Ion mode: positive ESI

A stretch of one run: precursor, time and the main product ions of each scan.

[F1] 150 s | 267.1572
above 20% of base peak: m/z 267.1566
below 20%: m/z 144.0809; 84.0808; 91.8875; 151.0756; 91.8900; 222.1129; 86.0966; 209.1157; 151.8754; 161.0963; 249.1470; 141.8353; 104.9270; 110.9274

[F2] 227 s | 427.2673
above 20% of base peak: m/z 427.2666
below 20%: m/z 91.8889; 304.1185; 59.0496; 99.0442; 139.0766; 350.7408; 78.9960; 84.0748; 67.0358; 70.9943; 84.0808; 84.9787; 58.9204; 52.0330

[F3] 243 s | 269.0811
above 20% of base peak: m/z 269.0809
below 20%: m/z 250.1778; 132.9871; 59.0497; 251.1803; 121.1015; 149.0600; 219.2657; 70.0652

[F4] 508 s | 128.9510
above 20% of base peak: m/z 87.0041; 113.9639
below 20%: m/z 77.9989; 96.0093; 86.0065; 111.9685; 88.9526; 84.0445; 84.0809; 112.9669
